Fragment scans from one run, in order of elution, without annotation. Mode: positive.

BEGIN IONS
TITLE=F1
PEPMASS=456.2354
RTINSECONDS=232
110.069 133
111.075 109
116.069 83
136.076 999
154.160 94
207.118 72
211.141 67
215.138 134
229.098 79
229.154 209
235.112 75
235.145 280
263.134 92
284.163 72
286.172 76
318.140 68
322.679 65
383.220 71
405.205 69
408.882 73
435.686 68
449.202 97
END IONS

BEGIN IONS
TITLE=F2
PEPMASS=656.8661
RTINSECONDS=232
116.071 317
183.148 244
197.126 120
211.141 203
212.104 130
213.092 112
213.165 139
214.158 178
215.148 108
217.131 222
227.104 120
229.154 133
230.114 999
231.117 113
244.129 524
245.124 231
337.221 189
365.216 126
428.209 145
499.293 113
499.790 110
609.342 163
END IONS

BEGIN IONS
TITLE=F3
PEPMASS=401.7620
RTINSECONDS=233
110.070 122
116.071 72
166.062 195
183.148 138
211.145 109
223.154 342
229.156 586
230.156 108
233.144 63
234.129 117
249.103 59
251.150 999
252.150 116
261.138 99
279.145 74
324.224 81
334.186 58
362.181 223
364.233 480
365.243 60
376.195 244
377.198 64
END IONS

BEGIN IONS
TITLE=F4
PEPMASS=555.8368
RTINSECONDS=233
116.069 127
141.102 111
155.118 123
183.111 166
183.147 154
200.139 999
201.140 144
211.145 116
212.102 74
215.138 395
216.147 87
229.154 300
230.160 70
245.124 87
308.198 153
326.213 110
360.191 86
417.259 79
442.275 174
445.259 228
461.283 76
530.347 138
END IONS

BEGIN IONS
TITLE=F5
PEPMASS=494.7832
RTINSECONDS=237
136.078 693
155.086 300
183.149 426
201.128 239
211.146 339
217.136 305
229.153 999
235.141 559
236.145 174
245.127 643
252.131 264
263.139 563
284.124 176
337.225 628
348.213 178
360.198 325
365.217 313
399.202 812
400.205 191
419.199 224
427.163 185
437.219 519
END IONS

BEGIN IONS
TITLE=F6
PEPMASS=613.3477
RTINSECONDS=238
169.133 144
171.149 90
183.149 105
197.130 127
201.123 211
203.100 119
212.102 115
213.124 81
227.100 134
229.153 127
230.113 274
245.114 999
246.116 93
287.150 109
296.196 107
344.182 98
392.223 95
455.262 100
472.291 102
499.297 151
559.297 120
583.321 186
END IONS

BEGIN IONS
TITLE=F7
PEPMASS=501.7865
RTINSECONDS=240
127.087 86
136.076 225
137.078 83
155.082 139
183.149 75
185.166 361
211.143 90
212.102 72
213.159 397
217.132 165
223.145 112
229.155 999
230.157 149
233.126 154
245.129 510
251.153 123
261.125 131
263.136 93
286.173 280
383.223 436
384.230 94
461.286 83
END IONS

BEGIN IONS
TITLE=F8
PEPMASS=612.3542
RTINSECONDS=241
118.085 163
171.149 670
197.132 168
199.109 402
199.145 999
200.147 242
217.131 190
227.101 462
229.152 492
230.116 172
245.128 380
247.126 252
326.215 188
342.182 549
344.179 806
345.181 377
427.273 167
455.262 570
456.259 221
472.296 264
583.323 892
584.330 295
END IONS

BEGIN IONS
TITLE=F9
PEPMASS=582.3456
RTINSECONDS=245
136.074 52
147.078 223
155.084 55
169.134 55
183.152 88
211.145 77
217.138 64
227.104 60
229.157 158
244.098 58
244.129 999
245.129 166
284.139 50
310.214 123
311.216 48
371.211 48
399.203 76
423.297 65
455.263 51
498.279 63
553.327 51
554.340 58
END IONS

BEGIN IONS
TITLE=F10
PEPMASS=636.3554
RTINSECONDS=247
120.083 190
166.086 185
171.152 470
199.108 325
199.146 455
200.109 384
211.146 373
227.109 648
229.157 516
246.140 216
265.152 506
326.167 207
326.206 193
329.129 215
342.185 264
427.274 361
455.271 603
472.295 438
491.253 341
555.332 185
583.322 999
584.332 482
END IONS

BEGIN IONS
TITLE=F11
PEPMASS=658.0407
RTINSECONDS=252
120.077 70
169.134 52
183.149 81
199.145 52
227.101 151
229.157 103
245.115 999
246.116 80
261.155 89
296.194 68
308.203 67
342.179 151
415.747 59
424.747 54
427.263 60
428.263 72
455.269 232
472.300 101
583.327 293
584.330 138
616.316 57
655.325 77
END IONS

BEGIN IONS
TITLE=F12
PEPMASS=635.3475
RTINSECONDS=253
169.135 113
199.104 311
211.144 182
217.133 176
227.100 462
229.151 272
230.162 119
245.121 225
247.136 245
284.134 147
326.174 160
344.182 999
345.184 173
358.218 148
374.179 124
381.243 123
491.239 130
513.293 149
588.302 196
589.317 139
610.368 120
611.352 177
END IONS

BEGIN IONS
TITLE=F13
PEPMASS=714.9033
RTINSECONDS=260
126.060 159
136.071 275
215.143 245
229.154 956
230.117 293
230.155 351
240.181 162
245.129 161
326.202 298
342.180 233
344.182 542
365.219 185
383.226 999
387.199 167
405.698 169
441.241 388
530.842 159
604.315 196
622.016 166
627.351 344
640.391 296
663.858 172
END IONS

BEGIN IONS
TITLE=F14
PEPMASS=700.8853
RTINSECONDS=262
155.079 184
183.151 128
211.143 128
229.153 999
244.127 87
245.125 200
252.128 77
286.175 230
302.143 98
310.218 77
337.221 87
383.226 894
384.236 196
399.212 97
455.268 82
473.286 164
530.295 104
583.359 121
611.352 288
612.358 195
627.352 177
628.357 129
END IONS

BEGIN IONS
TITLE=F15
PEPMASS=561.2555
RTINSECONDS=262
136.076 146
136.098 169
181.100 128
195.186 123
229.156 158
230.107 126
245.132 149
358.135 120
360.191 117
398.011 124
404.862 145
430.187 244
441.233 180
442.211 135
455.265 280
498.734 190
499.189 119
521.279 146
525.258 274
525.763 400
526.778 156
561.249 999
END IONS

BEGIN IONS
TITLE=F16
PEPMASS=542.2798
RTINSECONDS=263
109.079 219
116.073 203
136.073 999
155.081 331
183.152 291
184.154 247
187.104 500
211.141 204
213.090 316
217.138 267
229.154 433
233.130 452
245.127 289
251.159 257
252.135 290
261.133 279
284.166 432
312.156 470
337.162 222
337.225 544
399.202 363
475.215 281
END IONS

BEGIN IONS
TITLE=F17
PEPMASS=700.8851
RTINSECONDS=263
199.134 130
211.145 139
217.135 235
229.153 723
230.108 135
230.154 289
245.121 214
263.144 248
286.171 329
310.218 135
383.229 999
399.193 127
413.264 187
478.227 155
487.719 182
530.295 125
554.339 126
583.338 127
583.386 202
611.352 347
638.034 133
644.004 368
END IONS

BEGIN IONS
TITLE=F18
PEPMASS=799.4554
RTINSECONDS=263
211.143 136
227.102 354
245.121 147
247.128 95
263.137 232
310.210 174
342.177 94
344.185 540
345.179 155
360.192 999
361.193 210
409.285 258
454.231 123
474.243 96
475.247 93
493.284 95
496.313 104
572.342 145
583.326 219
584.333 140
671.415 191
672.415 198
END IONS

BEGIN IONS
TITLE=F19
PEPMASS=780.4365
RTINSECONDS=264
101.071 172
183.147 175
200.140 275
227.094 175
229.129 220
229.153 608
245.114 999
263.140 165
264.142 168
292.131 218
340.947 174
351.208 175
383.227 182
409.277 198
528.322 174
530.574 175
583.327 251
615.336 190
629.343 205
650.375 207
704.386 170
710.428 207
END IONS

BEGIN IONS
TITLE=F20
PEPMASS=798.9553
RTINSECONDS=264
200.138 196
211.147 160
227.104 502
229.148 231
235.098 155
245.113 245
263.137 331
310.214 197
344.180 573
360.192 999
361.193 359
362.207 176
409.284 180
448.163 163
473.279 250
538.295 254
572.347 415
576.355 183
583.320 583
622.046 174
638.353 245
671.400 159
END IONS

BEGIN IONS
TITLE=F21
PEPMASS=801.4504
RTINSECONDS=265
126.052 144
217.140 144
227.104 180
227.183 124
229.157 252
294.962 134
343.187 164
348.228 121
360.191 999
361.198 173
433.234 110
467.258 148
467.776 135
517.297 123
552.333 123
583.314 116
619.335 118
678.376 117
696.913 132
708.375 119
728.005 156
787.908 123
END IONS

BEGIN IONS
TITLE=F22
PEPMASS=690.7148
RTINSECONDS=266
217.130 184
229.158 414
242.146 165
245.110 999
246.120 182
308.159 231
308.195 437
342.184 252
344.189 185
355.160 187
375.209 208
403.903 170
426.235 187
456.267 220
524.289 180
528.333 177
573.313 177
583.323 877
584.338 300
587.826 172
622.026 174
638.995 170
END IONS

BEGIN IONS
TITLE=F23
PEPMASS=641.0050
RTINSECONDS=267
136.077 311
167.091 217
206.103 261
215.139 274
229.146 368
233.178 210
241.145 247
245.112 535
255.132 212
298.169 225
319.685 200
325.086 244
333.198 229
419.198 220
501.855 333
514.182 237
517.510 227
535.723 237
540.296 207
583.322 239
602.020 999
626.726 247
END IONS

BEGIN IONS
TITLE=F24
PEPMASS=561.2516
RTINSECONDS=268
117.999 168
130.051 125
171.145 124
217.133 117
229.158 402
282.152 130
284.148 113
292.173 151
343.184 141
345.665 141
349.029 115
359.218 126
374.060 130
394.195 116
395.677 169
412.939 117
422.720 156
434.005 117
441.723 129
459.952 120
486.271 167
561.260 999
END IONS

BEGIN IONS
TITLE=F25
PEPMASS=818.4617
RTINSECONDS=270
211.144 90
227.100 447
228.103 130
229.159 118
245.135 85
247.124 104
302.147 149
310.213 92
326.170 107
344.180 999
345.186 187
360.191 95
409.289 120
472.246 132
583.329 329
584.318 145
611.368 151
612.358 94
682.424 123
683.434 122
710.419 318
711.430 352
END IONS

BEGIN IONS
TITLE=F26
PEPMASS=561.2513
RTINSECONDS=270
120.085 316
171.149 425
199.140 210
200.143 239
208.107 217
211.152 239
344.185 215
360.189 562
377.440 220
381.723 236
394.693 309
414.141 273
426.237 251
430.194 495
441.717 256
470.222 232
476.772 379
478.205 215
510.195 253
530.742 294
558.838 263
561.255 999
END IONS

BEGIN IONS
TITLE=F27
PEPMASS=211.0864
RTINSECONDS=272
115.064 43
118.942 49
153.059 61
167.059 111
168.075 94
169.074 578
169.172 46
170.079 186
183.048 54
185.064 132
192.065 51
193.076 999
194.081 108
195.076 43
208.072 48
211.085 844
END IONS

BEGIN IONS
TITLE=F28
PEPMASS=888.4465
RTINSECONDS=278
229.153 602
230.160 162
234.139 131
245.129 145
286.174 135
326.212 175
338.233 151
359.162 174
361.165 155
379.859 126
383.231 999
414.689 124
455.250 129
477.682 145
501.146 128
515.229 141
576.793 146
594.209 157
622.045 140
656.682 138
661.309 138
801.873 126
END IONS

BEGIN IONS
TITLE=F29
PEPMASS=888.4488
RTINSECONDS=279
120.080 166
155.078 131
229.153 999
230.149 138
240.176 128
245.125 135
270.143 224
286.181 211
344.178 190
359.148 288
360.200 128
383.232 791
384.236 227
441.289 131
515.614 171
552.321 141
581.268 138
641.758 155
643.996 146
653.395 175
690.690 135
824.436 160
END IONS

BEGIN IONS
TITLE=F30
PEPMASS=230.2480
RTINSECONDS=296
132.088 117
147.093 115
159.078 46
170.963 67
185.085 152
212.240 267
213.110 56
215.120 134
227.026 98
230.245 999
END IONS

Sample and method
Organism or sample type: Vibrio mediterranei and Vibrio coralliilyticus
MS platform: maXis
Sample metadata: method: C18 reversed phase, ESI positive, maXis Q-TOF; treatment: coculture; setting: 20 °C; material: bacterial culture
Study: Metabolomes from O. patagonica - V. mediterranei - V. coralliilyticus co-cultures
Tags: Coral, vibrio, Coral bleaching
